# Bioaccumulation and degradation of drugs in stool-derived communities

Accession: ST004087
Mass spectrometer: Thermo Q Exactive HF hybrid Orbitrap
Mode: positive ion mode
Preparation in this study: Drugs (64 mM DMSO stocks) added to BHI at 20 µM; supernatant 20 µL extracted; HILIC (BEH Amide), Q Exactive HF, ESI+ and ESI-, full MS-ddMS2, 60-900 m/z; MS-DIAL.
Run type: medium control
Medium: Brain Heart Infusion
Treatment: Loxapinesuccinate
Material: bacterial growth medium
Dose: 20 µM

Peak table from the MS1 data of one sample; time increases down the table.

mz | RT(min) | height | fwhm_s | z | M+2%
290.1533 | 1.20 | 4.1e6 | 6 | - | -
138.1108 | 1.20 | 3.2e6 | 9 | - | -
293.1132 | 1.20 | 2.5e6 | 6 | - | -
215.1179 | 1.20 | 2.1e6 | 8 | 1 | -
260.1058 | 1.20 | 1.7e6 | 9 | - | -
263.1238 | 1.20 | 1.5e6 | 14 | - | -
156.1132 | 1.20 | 1.0e6 | 9 | - | -
250.1163 | 1.20 | 9.4e5 | 9 | - | -
61.2742 | 1.20 | 4.6e5 | 7 | - | -
227.0850 | 1.20 | 3.8e5 | 8 | - | -
182.0926 | 1.20 | 3.6e5 | 8 | - | -
117.0660 | 1.20 | 3.5e5 | 7 | - | -
542.2042 | 1.20 | 3.3e5 | 5 | - | -
79.0233 | 1.21 | 1.2e6 | 2 | - | -
95.0607 | 1.21 | 3.4e5 | 12 | - | -
314.0902 | 1.21 | 9.1e5 | 9 | - | -
328.9155 | 1.22 | 3.8e5 | 14 | - | -
298.1163 | 1.23 | 4.0e6 | 9 | 1 | -
111.0919 | 1.23 | 3.9e6 | 8 | - | -
139.1230 | 1.23 | 1.2e6 | 8 | - | -
214.1338 | 1.23 | 8.9e5 | 10 | - | -
222.0874 | 1.23 | 7.2e5 | 10 | - | -
281.1860 | 1.23 | 4.1e5 | 16 | - | -
86.0604 | 1.23 | 1.7e6 | 2 | - | -
206.0562 | 1.23 | 5.7e5 | 7 | - | -
321.1923 | 1.24 | 9.7e5 | 7 | 1 | -
376.0592 | 1.24 | 6.6e5 | 5 | - | -
177.1387 | 1.24 | 6.5e5 | 8 | - | -
278.1864 | 1.24 | 3.8e5 | 10 | - | -
231.0799 | 1.25 | 5.5e5 | 7 | - | -
573.2434 | 1.25 | 3.8e5 | 7 | - | -
301.1296 | 1.25 | 4.6e6 | 9 | 1 | 4
211.1078 | 1.25 | 2.1e6 | 11 | 1 | -
69.0328 | 1.25 | 4.6e5 | 9 | - | -
69.0340 | 1.25 | 3.7e5 | 8 | - | -
231.1340 | 1.26 | 1.7e6 | 7 | 1 | -
295.1112 | 1.26 | 7.2e5 | 8 | - | -
235.1078 | 1.26 | 4.4e5 | 8 | - | -
422.2036 | 1.26 | 3.7e5 | 2 | - | -
120.0810 | 1.27 | 2.4e6 | 10 | 1 | -
230.1024 | 1.27 | 1.8e6 | 29 | - | -
127.0391 | 1.27 | 1.6e6 | 8 | - | -
446.1958 | 1.27 | 1.4e6 | 14 | - | -
239.1390 | 1.27 | 8.8e5 | 10 | - | -
259.1289 | 1.27 | 7.2e5 | 7 | - | -
229.1383 | 1.27 | 7.1e5 | 4 | - | -
314.1055 | 1.27 | 7.0e5 | 7 | - | -
323.1117 | 1.27 | 4.2e5 | 11 | - | -
146.0813 | 1.27 | 4.1e5 | 10 | - | -
537.5355 | 1.27 | 3.9e5 | 38 | - | -
333.2022 | 1.27 | 3.8e5 | 7 | - | -
210.1238 | 1.27 | 3.7e5 | 11 | - | -
185.0323 | 1.27 | 3.3e5 | 3 | - | -
166.0864 | 1.28 | 3.7e6 | 12 | 1 | -
169.0584 | 1.28 | 1.9e6 | 5 | - | -
311.0737 | 1.28 | 7.5e5 | 9 | 1 | -
239.1754 | 1.28 | 6.5e5 | 8 | - | -
188.0917 | 1.28 | 4.6e5 | 8 | - | -
242.0223 | 1.28 | 4.0e5 | 5 | - | -
284.1031 | 1.28 | 3.4e5 | 10 | - | -
160.0969 | 1.28 | 3.7e5 | 7 | - | -
447.1991 | 1.30 | 3.4e5 | 10 | - | -
224.0918 | 1.30 | 6.3e5 | 9 | - | -
227.0114 | 1.30 | 4.1e5 | 5 | - | -
344.0541 | 1.30 | 3.9e5 | 5 | - | -
228.0848 | 1.30 | 3.9e5 | 14 | - | -
156.0656 | 1.30 | 3.9e5 | 10 | - | -
195.1129 | 1.31 | 1.2e6 | 6 | 1 | -
338.1689 | 1.31 | 5.3e5 | 8 | - | -
263.1063 | 1.31 | 4.5e5 | 7 | - | -
241.1547 | 1.32 | 2.2e6 | 8 | 1 | -
159.0917 | 1.32 | 6.2e5 | 7 | - | -
140.0529 | 1.32 | 4.0e5 | 6 | - | -
159.0765 | 1.32 | 3.5e5 | 12 | - | -
223.1442 | 1.32 | 1.8e6 | 9 | 1 | -
181.1336 | 1.32 | 1.7e6 | 14 | 1 | -
144.0656 | 1.32 | 6.0e5 | 7 | - | -
168.0479 | 1.32 | 5.0e5 | 6 | - | -
286.1762 | 1.32 | 4.0e5 | 14 | - | -
86.0969 | 1.33 | 4.0e6 | 19 | - | -
102.0553 | 1.33 | 4.2e5 | 16 | - | -
233.1284 | 1.33 | 3.6e5 | 9 | - | -
316.1868 | 1.34 | 1.4e6 | 16 | - | -
364.1850 | 1.34 | 6.1e5 | 11 | - | -
251.1028 | 1.35 | 7.7e5 | 9 | - | -
201.1023 | 1.36 | 1.9e6 | 9 | - | -
172.0969 | 1.37 | 7.4e5 | 11 | - | -
223.1078 | 1.37 | 3.8e5 | 12 | - | -
124.0952 | 1.37 | 2.1e6 | 8 | - | -
125.1075 | 1.37 | 8.0e5 | 9 | - | -
568.2979 | 1.37 | 3.5e5 | 3 | - | -
201.1234 | 1.38 | 1.8e6 | 10 | 1 | -
115.0869 | 1.38 | 7.2e5 | 7 | - | -
257.1134 | 1.38 | 6.0e5 | 7 | - | -
143.0816 | 1.38 | 3.8e5 | 10 | - | -
252.1093 | 1.39 | 4.4e6 | 7 | 1 | -
161.0922 | 1.39 | 3.0e6 | 5 | 1 | -
190.1075 | 1.39 | 1.6e6 | 8 | - | -
322.0487 | 1.39 | 1.4e6 | 6 | 1 | -
197.0922 | 1.39 | 1.0e6 | 7 | - | -
397.2448 | 1.39 | 9.9e5 | 9 | 1 | -
507.1175 | 1.39 | 6.9e5 | 4 | - | -
180.0880 | 1.39 | 5.1e5 | 8 | - | -
249.0846 | 1.39 | 7.8e5 | 4 | - | -
253.1912 | 1.39 | 4.4e5 | 15 | - | -
118.0654 | 1.40 | 1.8e6 | 11 | - | -
84.0812 | 1.40 | 1.5e6 | 41 | - | -
169.1336 | 1.40 | 8.7e5 | 9 | - | -
136.0619 | 1.40 | 8.7e5 | 10 | - | -
184.0970 | 1.40 | 6.7e5 | 12 | - | -
255.1340 | 1.40 | 4.7e5 | 12 | - | -
273.1598 | 1.40 | 4.5e5 | 13 | - | -
119.0898 | 1.40 | 4.2e5 | 32 | - | -
268.1449 | 1.40 | 3.8e5 | 10 | - | -
287.1754 | 1.40 | 3.4e5 | 10 | - | -
228.1960 | 1.40 | 3.3e5 | 48 | - | -
72.0813 | 1.41 | 2.1e6 | 48 | - | -
250.0590 | 1.41 | 7.3e5 | 6 | - | -
384.3473 | 1.41 | 5.7e5 | 46 | - | -
445.1808 | 1.41 | 3.6e5 | 6 | - | -
565.5667 | 1.41 | 3.4e5 | 37 | - | -
246.1126 | 1.41 | 1.4e6 | 9 | - | -
127.0615 | 1.41 | 6.0e5 | 3 | - | -
232.1189 | 1.41 | 3.9e5 | 16 | - | -
316.1294 | 1.42 | 1.5e6 | 6 | 1 | -
492.1181 | 1.42 | 1.0e6 | 5 | 1 | -
212.1135 | 1.42 | 4.7e5 | 5 | - | -
142.0976 | 1.43 | 8.9e5 | 6 | - | -
390.2023 | 1.43 | 4.4e5 | 10 | - | -
254.1026 | 1.43 | 4.3e5 | 6 | - | -
193.1337 | 1.44 | 1.0e6 | 10 | - | -
338.3419 | 1.44 | 4.6e5 | 45 | - | -
218.1540 | 1.44 | 4.3e5 | 45 | - | -
453.2710 | 1.44 | 4.2e5 | 19 | - | -
435.2217 | 1.44 | 1.6e6 | 8 | 1 | -
100.0760 | 1.44 | 1.5e6 | 5 | - | -
186.0761 | 1.44 | 6.3e5 | 14 | - | -
195.0766 | 1.46 | 4.7e6 | 8 | 1 | -
125.0711 | 1.46 | 4.4e6 | 26 | 1 | -
225.1599 | 1.46 | 1.3e6 | 10 | - | -
171.1857 | 1.46 | 7.2e5 | 11 | - | -
222.0874 | 1.46 | 6.4e5 | 8 | - | -
430.2669 | 1.46 | 6.2e5 | 9 | - | -
202.1802 | 1.46 | 4.3e5 | 17 | - | -
468.2821 | 1.46 | 3.5e5 | 9 | - | -
177.1023 | 1.46 | 3.4e5 | 14 | - | -
128.0820 | 1.46 | 3.4e6 | 5 | 1 | -
413.2397 | 1.46 | 2.3e6 | 10 | 1 | -
104.1073 | 1.46 | 2.1e6 | 2 | - | -
215.1026 | 1.46 | 1.9e6 | 14 | 1 | -
200.0919 | 1.46 | 1.5e6 | 12 | 1 | -
248.1028 | 1.46 | 1.2e6 | 8 | 1 | -
312.0279 | 1.46 | 1.1e6 | 7 | - | -
110.0352 | 1.46 | 1.1e6 | 6 | - | -
213.1003 | 1.46 | 7.2e5 | 7 | 1 | -
207.1242 | 1.46 | 6.5e5 | 40 | - | -
263.1504 | 1.46 | 5.0e5 | 20 | - | -
92.0373 | 1.46 | 4.9e5 | 21 | - | -
219.1058 | 1.46 | 4.3e5 | 4 | - | -
299.0326 | 1.46 | 3.9e5 | 7 | - | -
417.1417 | 1.46 | 3.6e5 | 4 | - | -
240.0842 | 1.47 | 7.3e5 | 4 | - | -
127.0616 | 1.47 | 7.2e5 | 4 | - | -
267.0775 | 1.48 | 1.0e6 | 9 | - | -
218.1024 | 1.48 | 4.0e6 | 5 | - | -
206.0459 | 1.48 | 1.7e6 | 8 | - | -
395.1596 | 1.48 | 5.3e5 | 5 | - | -
312.1344 | 1.49 | 2.0e6 | 11 | 1 | -
222.0199 | 1.49 | 9.5e5 | 8 | - | -
307.1501 | 1.50 | 5.8e5 | 11 | - | -
178.0976 | 1.50 | 1.4e6 | 9 | - | -
142.1228 | 1.50 | 1.1e6 | 12 | - | -
218.0848 | 1.51 | 8.2e5 | 9 | - | -
86.0968 | 1.52 | 3.0e6 | 4 | - | -
127.0392 | 1.52 | 9.5e5 | 10 | - | -
572.3082 | 1.52 | 7.4e5 | 10 | 1 | -
158.1540 | 1.52 | 5.8e5 | 44 | - | -
120.0657 | 1.52 | 5.3e5 | 28 | - | -
198.0874 | 1.52 | 7.1e5 | 7 | - | -
105.0702 | 1.53 | 4.5e6 | 2 | - | -
104.1073 | 1.53 | 3.6e6 | 5 | 1 | -
118.1229 | 1.53 | 1.6e6 | 7 | - | -
181.0608 | 1.53 | 1.0e6 | 7 | - | -
287.1636 | 1.53 | 5.5e5 | 6 | - | -
290.1535 | 1.54 | 1.3e6 | 8 | 1 | -
428.1523 | 1.54 | 3.4e5 | 5 | - | -
130.0864 | 1.54 | 3.3e6 | 9 | 1 | -
154.0864 | 1.54 | 2.7e6 | 9 | 1 | -
229.1224 | 1.54 | 6.6e5 | 5 | - | -
151.1231 | 1.54 | 3.7e5 | 6 | - | -
267.1453 | 1.55 | 2.8e6 | 9 | 1 | -
154.0976 | 1.55 | 1.6e6 | 6 | - | -
332.2004 | 1.55 | 9.9e5 | 6 | 1 | -
426.1906 | 1.55 | 7.0e5 | 5 | 1 | -
558.2926 | 1.55 | 4.8e5 | 8 | - | -
61.2732 | 1.55 | 3.7e5 | 8 | - | -
191.0486 | 1.56 | 2.7e6 | 6 | 1 | -
181.0972 | 1.56 | 1.4e6 | 9 | - | -
305.1530 | 1.56 | 4.8e5 | 3 | - | -
134.0966 | 1.56 | 4.7e5 | 7 | - | -
